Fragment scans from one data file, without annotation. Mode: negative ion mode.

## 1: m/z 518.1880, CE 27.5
| m/z | rel. int. |
|---|---|
| 59.0125 | 33 |
| 72.0441 | 44 |
| 72.9917 | 118 |
| 74.0234 | 474 |
| 75.0074 | 163 |
| 115.0392 | 41 |
| 116.0342 | 689 |
| 116.0704 | 60 |
| 133.0496 | 999 |
| 134.0526 | 52 |

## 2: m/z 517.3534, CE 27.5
| m/z | rel. int. |
|---|---|
| 59.0125 | 999 |
| 70.8772 | 91 |
| 78.9578 | 363 |
| 151.8943 | 48 |
| 152.9951 | 633 |
| 174.1278 | 41 |
| 300.0167 | 48 |
| 302.2253 | 106 |
| 435.2500 | 142 |
| 436.2487 | 44 |
| 439.3210 | 83 |
| 447.8465 | 42 |
| 457.3304 | 106 |

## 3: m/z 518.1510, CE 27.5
| m/z | rel. int. |
|---|---|
| 59.0125 | 75 |
| 71.0126 | 41 |
| 85.0283 | 81 |
| 101.0232 | 49 |
| 106.0651 | 999 |
| 107.0683 | 42 |
| 108.0807 | 36 |
| 150.0551 | 760 |
| 151.0582 | 38 |
| 164.0709 | 76 |
| 192.0659 | 55 |
| 194.0451 | 472 |
| 236.0555 | 40 |
| 518.1516 | 279 |

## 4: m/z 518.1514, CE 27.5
| m/z | rel. int. |
|---|---|
| 59.0126 | 48 |
| 71.0125 | 31 |
| 85.0283 | 44 |
| 106.0650 | 999 |
| 107.0681 | 36 |
| 150.0551 | 929 |
| 151.0590 | 43 |
| 164.0707 | 82 |
| 192.0659 | 48 |
| 194.0451 | 262 |
| 518.1505 | 163 |

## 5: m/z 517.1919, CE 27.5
| m/z | rel. int. |
|---|---|
| 59.0125 | 283 |
| 71.0125 | 100 |
| 72.9918 | 107 |
| 75.0075 | 237 |
| 85.0282 | 106 |
| 87.0076 | 137 |
| 115.0025 | 624 |
| 123.0441 | 290 |
| 133.0133 | 44 |
| 133.0496 | 999 |
| 173.0447 | 709 |
| 191.0552 | 63 |
| 209.0300 | 81 |
| 249.0974 | 83 |

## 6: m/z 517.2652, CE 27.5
| m/z | rel. int. |
|---|---|
| 59.0125 | 999 |
| 71.0125 | 53 |
| 101.0231 | 44 |
| 415.2336 | 37 |

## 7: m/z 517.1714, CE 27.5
| m/z | rel. int. |
|---|---|
| 59.0125 | 915 |
| 85.0282 | 123 |
| 93.0334 | 48 |
| 147.0442 | 351 |
| 191.0181 | 41 |
| 209.0295 | 39 |
| 236.0838 | 45 |
| 237.0914 | 56 |
| 265.0868 | 999 |
| 266.0901 | 110 |
| 277.0868 | 880 |
| 278.0900 | 91 |

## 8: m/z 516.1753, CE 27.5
| m/z | rel. int. |
|---|---|
| 59.0125 | 999 |
| 68.0241 | 71 |
| 71.0125 | 495 |
| 85.0282 | 90 |
| 87.0076 | 33 |
| 89.0231 | 581 |
| 101.0232 | 252 |
| 113.0233 | 185 |
| 119.0339 | 219 |
| 126.9946 | 192 |
| 143.0344 | 58 |
| 161.0446 | 99 |
| 166.0978 | 44 |
| 179.0554 | 112 |

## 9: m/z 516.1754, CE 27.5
| m/z | rel. int. |
|---|---|
| 57.0332 | 82 |
| 59.0125 | 525 |
| 71.0125 | 172 |
| 85.0283 | 43 |
| 89.0232 | 195 |
| 99.0440 | 73 |
| 101.0232 | 101 |
| 113.0233 | 69 |
| 119.0339 | 67 |
| 125.0234 | 49 |
| 126.9946 | 999 |
| 166.0977 | 171 |
| 197.0273 | 46 |
| 355.1590 | 93 |

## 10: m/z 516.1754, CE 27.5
| m/z | rel. int. |
|---|---|
| 59.0125 | 999 |
| 68.0241 | 31 |
| 71.0125 | 459 |
| 72.9918 | 33 |
| 73.0284 | 36 |
| 85.0282 | 84 |
| 89.0232 | 560 |
| 101.0232 | 223 |
| 113.0233 | 187 |
| 119.0339 | 217 |
| 126.9944 | 60 |
| 143.0340 | 50 |
| 161.0444 | 74 |
| 179.0552 | 128 |

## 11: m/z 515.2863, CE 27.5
| m/z | rel. int. |
|---|---|
| 59.0125 | 999 |
| 71.0126 | 79 |
| 85.0284 | 32 |
| 101.0233 | 57 |
| 113.0233 | 33 |
| 413.2544 | 107 |

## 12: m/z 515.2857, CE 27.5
| m/z | rel. int. |
|---|---|
| 59.0125 | 999 |
| 71.0125 | 39 |
| 101.0233 | 35 |
| 279.1964 | 50 |
| 413.2545 | 41 |

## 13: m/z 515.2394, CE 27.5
| m/z | rel. int. |
|---|---|
| 78.9578 | 539 |
| 96.9685 | 55 |
| 152.9950 | 999 |
| 171.0057 | 43 |
| 433.2361 | 222 |

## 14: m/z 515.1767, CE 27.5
| m/z | rel. int. |
|---|---|
| 59.0125 | 999 |
| 71.0125 | 96 |
| 85.0284 | 134 |
| 89.0229 | 74 |
| 101.0231 | 72 |
| 113.0236 | 54 |
| 146.9583 | 60 |
| 161.1328 | 86 |
| 187.1124 | 302 |
| 190.9477 | 111 |
| 205.1232 | 304 |
| 229.1230 | 54 |
| 249.1123 | 44 |
| 309.1356 | 164 |

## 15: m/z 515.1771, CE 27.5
| m/z | rel. int. |
|---|---|
| 59.0125 | 999 |
| 71.0124 | 174 |
| 85.0283 | 121 |
| 89.0231 | 94 |
| 101.0233 | 101 |
| 101.0595 | 79 |
| 111.0076 | 56 |
| 113.0232 | 78 |
| 161.0236 | 65 |
| 161.1326 | 82 |
| 187.1122 | 199 |
| 205.1229 | 395 |
| 249.1143 | 66 |
| 309.1342 | 167 |

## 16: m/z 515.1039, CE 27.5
| m/z | rel. int. |
|---|---|
| 72.9919 | 35 |
| 85.0282 | 282 |
| 111.0076 | 999 |
| 129.0183 | 126 |
| 135.0444 | 86 |
| 154.9977 | 141 |
| 173.0083 | 549 |
| 179.0342 | 183 |
| 191.0189 | 53 |
| 341.0871 | 106 |

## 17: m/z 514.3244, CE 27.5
| m/z | rel. int. |
|---|---|
| 61.9870 | 999 |
| 454.3369 | 33 |

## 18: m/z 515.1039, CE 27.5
| m/z | rel. int. |
|---|---|
| 72.9919 | 57 |
| 85.0282 | 215 |
| 111.0076 | 999 |
| 129.0182 | 66 |
| 135.0442 | 112 |
| 154.9977 | 142 |
| 173.0083 | 587 |
| 179.0340 | 102 |
| 191.0190 | 175 |
| 341.0891 | 65 |

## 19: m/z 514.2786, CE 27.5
| m/z | rel. int. |
|---|---|
| 59.0125 | 221 |
| 78.9578 | 171 |
| 152.9953 | 39 |
| 169.1590 | 38 |
| 215.1647 | 999 |
| 216.1682 | 44 |
| 224.0690 | 66 |
| 440.2418 | 649 |
| 441.2453 | 54 |

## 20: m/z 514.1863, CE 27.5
| m/z | rel. int. |
|---|---|
| 58.0285 | 65 |
| 74.0234 | 140 |
| 86.0233 | 68 |
| 99.0553 | 148 |
| 128.0343 | 382 |
| 143.0453 | 517 |
| 152.9942 | 53 |
| 160.0066 | 151 |
| 179.0458 | 128 |
| 210.0884 | 100 |
| 254.0777 | 188 |
| 272.0887 | 279 |
| 288.0658 | 97 |
| 306.0765 | 999 |

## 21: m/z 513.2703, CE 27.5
| m/z | rel. int. |
|---|---|
| 59.0125 | 999 |
| 68.0241 | 223 |
| 71.0125 | 628 |
| 73.0282 | 833 |
| 83.0126 | 243 |
| 85.0283 | 99 |
| 101.0232 | 538 |
| 113.0232 | 112 |
| 126.9947 | 80 |
| 161.0444 | 87 |
| 273.1860 | 465 |
| 291.1964 | 545 |
| 309.2071 | 96 |
| 513.2701 | 474 |

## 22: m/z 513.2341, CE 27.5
| m/z | rel. int. |
|---|---|
| 59.0125 | 414 |
| 71.0126 | 303 |
| 85.0281 | 111 |
| 89.0231 | 179 |
| 101.0232 | 160 |
| 113.0233 | 102 |
| 135.0441 | 314 |
| 204.1148 | 102 |
| 274.1574 | 166 |
| 292.1680 | 261 |
| 307.1919 | 110 |
| 454.2208 | 136 |
| 469.2445 | 357 |
| 513.2353 | 999 |

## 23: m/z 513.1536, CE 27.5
| m/z | rel. int. |
|---|---|
| 59.0125 | 183 |
| 71.0124 | 169 |
| 78.9579 | 303 |
| 89.0232 | 145 |
| 96.9589 | 230 |
| 96.9683 | 286 |
| 107.0492 | 217 |
| 134.0361 | 175 |
| 135.0443 | 999 |
| 152.9953 | 113 |
| 165.0547 | 354 |
| 179.0556 | 133 |
| 267.1030 | 351 |
| 477.1769 | 698 |

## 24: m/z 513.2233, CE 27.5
| m/z | rel. int. |
|---|---|
| 78.9578 | 569 |
| 96.9684 | 62 |
| 152.9949 | 999 |
| 171.0058 | 46 |
| 431.2204 | 186 |

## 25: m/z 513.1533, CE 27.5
| m/z | rel. int. |
|---|---|
| 59.0125 | 179 |
| 71.0124 | 182 |
| 71.0364 | 145 |
| 78.9579 | 506 |
| 89.0234 | 198 |
| 96.9590 | 279 |
| 96.9684 | 999 |
| 101.0233 | 117 |
| 119.0337 | 98 |
| 147.0443 | 138 |
| 149.0607 | 136 |
| 179.0551 | 169 |
| 267.1017 | 93 |
| 477.1769 | 233 |

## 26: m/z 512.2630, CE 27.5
| m/z | rel. int. |
|---|---|
| 59.0125 | 174 |
| 78.9578 | 67 |
| 183.1382 | 42 |
| 195.1384 | 100 |
| 213.1491 | 999 |
| 214.1525 | 53 |
| 438.2261 | 364 |
| 439.2301 | 32 |

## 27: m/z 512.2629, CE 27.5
| m/z | rel. int. |
|---|---|
| 59.0125 | 298 |
| 78.9578 | 207 |
| 80.9639 | 35 |
| 152.9949 | 71 |
| 168.0424 | 38 |
| 183.1382 | 89 |
| 195.1384 | 151 |
| 213.1491 | 999 |
| 214.1528 | 49 |
| 224.0692 | 86 |
| 438.2260 | 745 |
| 439.2289 | 66 |
| 452.3106 | 39 |

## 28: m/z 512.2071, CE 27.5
| m/z | rel. int. |
|---|---|
| 58.0285 | 81 |
| 74.0234 | 152 |
| 99.0552 | 117 |
| 128.0343 | 364 |
| 143.0452 | 519 |
| 146.0449 | 72 |
| 179.0453 | 132 |
| 210.0877 | 124 |
| 254.0782 | 243 |
| 272.0890 | 370 |
| 388.1566 | 106 |
| 406.1650 | 999 |
| 407.1666 | 106 |
| 512.2064 | 118 |

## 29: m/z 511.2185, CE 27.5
| m/z | rel. int. |
|---|---|
| 78.9577 | 50 |
| 119.0492 | 864 |
| 145.0286 | 81 |
| 152.9948 | 35 |
| 163.0392 | 999 |
| 164.0424 | 34 |
| 213.1490 | 61 |
| 325.0927 | 34 |
| 349.1661 | 37 |
| 438.2264 | 52 |

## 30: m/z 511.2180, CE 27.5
| m/z | rel. int. |
|---|---|
| 78.9579 | 48 |
| 117.0337 | 36 |
| 119.0492 | 597 |
| 145.0285 | 96 |
| 152.9953 | 33 |
| 163.0392 | 999 |
| 164.0425 | 43 |
| 365.1824 | 61 |

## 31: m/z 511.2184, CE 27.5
| m/z | rel. int. |
|---|---|
| 78.9578 | 34 |
| 117.0334 | 32 |
| 119.0492 | 541 |
| 145.0287 | 88 |
| 163.0392 | 999 |
| 164.0428 | 40 |
| 365.1810 | 70 |

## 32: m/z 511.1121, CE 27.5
| m/z | rel. int. |
|---|---|
| 85.0282 | 43 |
| 96.9589 | 999 |

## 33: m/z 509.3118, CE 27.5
| m/z | rel. int. |
|---|---|
| 59.0125 | 999 |
| 71.0126 | 58 |
| 113.0233 | 31 |

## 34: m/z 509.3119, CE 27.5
| m/z | rel. int. |
|---|---|
| 59.0125 | 999 |
| 71.0126 | 50 |
| 89.0233 | 31 |
| 113.0235 | 34 |

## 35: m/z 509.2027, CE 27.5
| m/z | rel. int. |
|---|---|
| 59.0124 | 52 |
| 99.0441 | 80 |
| 135.0442 | 580 |
| 174.0678 | 60 |
| 175.0742 | 44 |
| 176.0835 | 110 |
| 189.0911 | 53 |
| 244.1467 | 999 |
| 245.1497 | 56 |
| 259.1703 | 159 |
| 303.1601 | 780 |
| 304.1644 | 70 |
| 345.1697 | 48 |
| 465.2116 | 177 |

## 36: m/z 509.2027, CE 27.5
| m/z | rel. int. |
|---|---|
| 59.0125 | 231 |
| 71.0125 | 47 |
| 73.0282 | 34 |
| 85.0282 | 33 |
| 95.0490 | 47 |
| 123.0441 | 999 |
| 137.0961 | 46 |
| 161.0962 | 31 |
| 163.0756 | 58 |
| 179.1068 | 35 |
| 181.0860 | 63 |
| 197.1176 | 32 |
| 223.0969 | 67 |
| 509.2030 | 589 |

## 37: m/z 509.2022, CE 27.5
| m/z | rel. int. |
|---|---|
| 99.0440 | 72 |
| 135.0442 | 584 |
| 174.0678 | 66 |
| 175.0756 | 67 |
| 176.0835 | 135 |
| 189.0914 | 62 |
| 244.1465 | 999 |
| 245.1500 | 67 |
| 259.1702 | 152 |
| 303.1600 | 737 |
| 304.1634 | 56 |
| 345.1704 | 58 |
| 347.1500 | 52 |
| 465.2127 | 164 |

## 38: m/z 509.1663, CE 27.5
| m/z | rel. int. |
|---|---|
| 57.0333 | 894 |
| 59.0125 | 999 |
| 71.0125 | 186 |
| 78.9577 | 192 |
| 89.0232 | 120 |
| 99.0440 | 968 |
| 101.0233 | 360 |
| 119.0341 | 143 |
| 125.0234 | 448 |
| 147.0446 | 351 |
| 152.9950 | 145 |
| 245.0810 | 122 |
| 293.0813 | 147 |
| 329.2325 | 122 |

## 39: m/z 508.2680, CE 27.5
| m/z | rel. int. |
|---|---|
| 78.9578 | 412 |
| 113.0959 | 47 |
| 129.0911 | 52 |
| 140.0108 | 149 |
| 152.9944 | 84 |
| 171.1022 | 100 |
| 196.0371 | 198 |
| 197.1179 | 96 |
| 199.1334 | 59 |
| 211.1336 | 173 |
| 293.2121 | 170 |
| 311.2228 | 999 |
| 312.2264 | 50 |
| 508.2679 | 881 |

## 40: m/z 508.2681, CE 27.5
| m/z | rel. int. |
|---|---|
| 78.9578 | 430 |
| 129.0912 | 57 |
| 140.0108 | 146 |
| 152.9946 | 48 |
| 181.1227 | 53 |
| 196.0375 | 223 |
| 197.1179 | 130 |
| 199.1332 | 82 |
| 211.1334 | 204 |
| 214.0485 | 62 |
| 293.2124 | 139 |
| 311.2228 | 999 |
| 312.2264 | 83 |
| 508.2679 | 852 |

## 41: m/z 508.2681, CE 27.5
| m/z | rel. int. |
|---|---|
| 59.0125 | 252 |
| 78.9578 | 999 |
| 96.9684 | 68 |
| 140.0110 | 61 |
| 152.9952 | 195 |
| 171.0056 | 164 |
| 196.0372 | 38 |
| 197.1175 | 94 |
| 211.1332 | 108 |
| 214.0481 | 40 |
| 293.2126 | 119 |
| 311.2227 | 729 |
| 312.2263 | 52 |
| 508.2677 | 712 |

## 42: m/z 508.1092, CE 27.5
| m/z | rel. int. |
|---|---|
| 57.0332 | 68 |
| 59.0125 | 47 |
| 70.0046 | 31 |
| 71.0127 | 54 |
| 85.0282 | 624 |
| 111.0077 | 32 |
| 129.0182 | 49 |
| 133.0133 | 42 |
| 147.0294 | 39 |
| 191.0189 | 287 |
| 209.0296 | 999 |
| 210.0330 | 35 |
| 371.0607 | 72 |

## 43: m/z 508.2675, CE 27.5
| m/z | rel. int. |
|---|---|
| 78.9578 | 999 |
| 96.9685 | 76 |
| 113.0959 | 38 |
| 139.1118 | 116 |
| 140.0113 | 55 |
| 152.9949 | 184 |
| 171.0056 | 141 |
| 171.1018 | 180 |
| 196.0371 | 40 |
| 211.1338 | 49 |
| 293.2119 | 134 |
| 311.2225 | 619 |
| 312.2257 | 47 |
| 508.2677 | 849 |

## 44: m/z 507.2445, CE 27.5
| m/z | rel. int. |
|---|---|
| 59.0125 | 641 |
| 71.0125 | 568 |
| 73.0282 | 110 |
| 85.0283 | 250 |
| 89.0232 | 308 |
| 101.0232 | 289 |
| 113.0234 | 134 |
| 131.0340 | 176 |
| 135.0443 | 67 |
| 149.0442 | 110 |
| 161.0445 | 140 |
| 315.1810 | 140 |
| 447.2233 | 999 |
| 448.2264 | 118 |

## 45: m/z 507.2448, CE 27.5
| m/z | rel. int. |
|---|---|
| 59.0125 | 348 |
| 71.0125 | 291 |
| 73.0283 | 85 |
| 85.0283 | 133 |
| 88.9868 | 73 |
| 89.0232 | 475 |
| 101.0233 | 235 |
| 113.0234 | 96 |
| 131.0341 | 72 |
| 161.0448 | 92 |
| 315.1816 | 140 |
| 447.2229 | 999 |
| 448.2270 | 105 |
| 507.2423 | 70 |

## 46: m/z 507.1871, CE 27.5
| m/z | rel. int. |
|---|---|
| 59.0125 | 224 |
| 71.0126 | 207 |
| 89.0232 | 218 |
| 101.0233 | 119 |
| 107.0492 | 304 |
| 113.0236 | 78 |
| 119.0339 | 103 |
| 134.0364 | 117 |
| 135.0442 | 999 |
| 147.0446 | 51 |
| 165.0549 | 403 |
| 179.0560 | 54 |
| 297.1133 | 254 |
| 507.1861 | 81 |

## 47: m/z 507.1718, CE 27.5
| m/z | rel. int. |
|---|---|
| 59.0125 | 730 |
| 59.9249 | 183 |
| 70.0791 | 999 |
| 71.0126 | 279 |
| 89.0230 | 464 |
| 113.0232 | 225 |
| 119.0341 | 201 |
| 141.1410 | 186 |
| 179.0551 | 850 |
| 296.9844 | 218 |
| 428.9106 | 244 |
| 475.4076 | 224 |
| 477.5428 | 273 |

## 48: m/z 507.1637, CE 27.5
| m/z | rel. int. |
|---|---|
| 59.0125 | 672 |
| 71.0125 | 416 |
| 73.0282 | 114 |
| 78.9578 | 246 |
| 85.0282 | 204 |
| 89.0231 | 93 |
| 101.0232 | 284 |
| 113.0233 | 161 |
| 141.9817 | 177 |
| 142.9896 | 627 |
| 143.9787 | 130 |
| 161.0447 | 153 |
| 243.0794 | 999 |
| 345.3005 | 111 |

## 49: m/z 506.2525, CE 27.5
| m/z | rel. int. |
|---|---|
| 78.9578 | 843 |
| 83.0128 | 77 |
| 125.0961 | 91 |
| 140.0110 | 237 |
| 152.9950 | 135 |
| 165.1278 | 186 |
| 181.1230 | 87 |
| 196.0376 | 330 |
| 209.1179 | 673 |
| 214.0484 | 106 |
| 247.2069 | 125 |
| 291.1968 | 678 |
| 309.2072 | 517 |
| 506.2526 | 999 |

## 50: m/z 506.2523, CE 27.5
| m/z | rel. int. |
|---|---|
| 59.0125 | 125 |
| 78.9577 | 383 |
| 83.0127 | 95 |
| 125.0962 | 92 |
| 139.1117 | 101 |
| 140.0108 | 110 |
| 152.9949 | 105 |
| 165.1281 | 181 |
| 209.1177 | 948 |
| 214.0489 | 122 |
| 247.2063 | 107 |
| 291.1967 | 999 |
| 309.2071 | 982 |
| 506.2519 | 559 |

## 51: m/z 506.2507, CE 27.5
| m/z | rel. int. |
|---|---|
| 71.0125 | 182 |
| 85.0282 | 104 |
| 100.0391 | 166 |
| 222.1495 | 155 |
| 277.1920 | 195 |
| 321.1816 | 221 |
| 346.2501 | 152 |
| 361.2130 | 86 |
| 374.2810 | 70 |
| 390.2399 | 104 |
| 418.2709 | 126 |
| 434.2296 | 118 |
| 462.2609 | 406 |
| 506.2507 | 999 |

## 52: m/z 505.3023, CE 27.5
| m/z | rel. int. |
|---|---|
| 59.0125 | 611 |
| 71.0125 | 134 |
| 78.9577 | 354 |
| 85.0282 | 185 |
| 113.0232 | 176 |
| 152.9946 | 298 |
| 167.0107 | 120 |
| 249.0612 | 158 |
| 255.2330 | 950 |
| 277.2169 | 172 |
| 279.2329 | 999 |
| 445.3327 | 141 |
| 447.2518 | 356 |
| 505.3025 | 699 |

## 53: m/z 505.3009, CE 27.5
| m/z | rel. int. |
|---|---|
| 59.0125 | 91 |
| 71.0125 | 173 |
| 75.0075 | 143 |
| 78.9578 | 165 |
| 85.0282 | 210 |
| 99.0076 | 139 |
| 113.0233 | 285 |
| 152.9950 | 93 |
| 249.0612 | 210 |
| 255.2327 | 999 |
| 279.2325 | 194 |
| 307.2643 | 115 |
| 308.2674 | 338 |
| 505.3029 | 944 |

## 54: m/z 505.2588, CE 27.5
| m/z | rel. int. |
|---|---|
| 59.0126 | 79 |
| 70.0285 | 92 |
| 71.0489 | 110 |
| 87.0550 | 48 |
| 99.0440 | 48 |
| 130.0323 | 79 |
| 146.0814 | 633 |
| 209.1178 | 138 |
| 217.1190 | 154 |
| 227.1287 | 60 |
| 277.1226 | 999 |
| 278.1258 | 47 |
| 445.2040 | 58 |
| 505.2641 | 131 |

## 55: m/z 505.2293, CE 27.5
| m/z | rel. int. |
|---|---|
| 59.0125 | 323 |
| 71.0126 | 340 |
| 73.0282 | 84 |
| 78.9578 | 348 |
| 85.0282 | 124 |
| 89.0232 | 178 |
| 101.0233 | 222 |
| 113.0235 | 117 |
| 131.0342 | 95 |
| 149.0445 | 98 |
| 161.0452 | 71 |
| 313.1659 | 139 |
| 445.2075 | 999 |
| 446.2108 | 110 |

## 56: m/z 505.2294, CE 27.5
| m/z | rel. int. |
|---|---|
| 59.0125 | 435 |
| 71.0125 | 450 |
| 73.0282 | 123 |
| 78.9578 | 410 |
| 85.0282 | 141 |
| 89.0232 | 224 |
| 101.0232 | 298 |
| 113.0234 | 163 |
| 131.0339 | 157 |
| 149.0446 | 107 |
| 152.9951 | 113 |
| 161.0446 | 99 |
| 313.1661 | 152 |
| 445.2075 | 999 |

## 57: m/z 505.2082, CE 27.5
| m/z | rel. int. |
|---|---|
| 59.0125 | 51 |
| 122.0363 | 41 |
| 171.0808 | 37 |
| 188.0836 | 34 |
| 215.0709 | 70 |
| 216.0786 | 75 |
| 301.1444 | 999 |
| 302.1479 | 90 |

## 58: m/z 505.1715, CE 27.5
| m/z | rel. int. |
|---|---|
| 75.0074 | 225 |
| 115.0390 | 400 |
| 133.0496 | 106 |
| 134.0364 | 304 |
| 149.0235 | 81 |
| 149.0599 | 101 |
| 150.0314 | 369 |
| 165.0549 | 429 |
| 178.0264 | 191 |
| 193.0500 | 999 |
| 195.0657 | 406 |
| 271.0246 | 133 |
| 300.0274 | 214 |
| 301.0350 | 107 |

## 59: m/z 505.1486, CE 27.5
| m/z | rel. int. |
|---|---|
| 59.0125 | 644 |
| 71.0125 | 247 |
| 73.0283 | 82 |
| 78.9578 | 113 |
| 85.0282 | 91 |
| 89.0233 | 50 |
| 101.0231 | 138 |
| 113.0231 | 75 |
| 115.0026 | 82 |
| 141.9817 | 999 |
| 205.0867 | 56 |
| 223.1334 | 87 |
| 241.0633 | 803 |
| 242.0668 | 56 |

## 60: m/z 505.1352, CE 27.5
| m/z | rel. int. |
|---|---|
| 71.0125 | 111 |
| 93.0333 | 489 |
| 137.0234 | 618 |
| 149.0235 | 145 |
| 151.0029 | 112 |
| 164.0470 | 151 |
| 208.0370 | 298 |
| 223.0607 | 417 |
| 255.0295 | 283 |
| 271.0246 | 607 |
| 281.0665 | 244 |
| 300.0273 | 999 |
| 301.0343 | 434 |
| 505.1341 | 461 |

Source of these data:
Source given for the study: Cucurbita moschata
MS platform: Q Exactive
Study: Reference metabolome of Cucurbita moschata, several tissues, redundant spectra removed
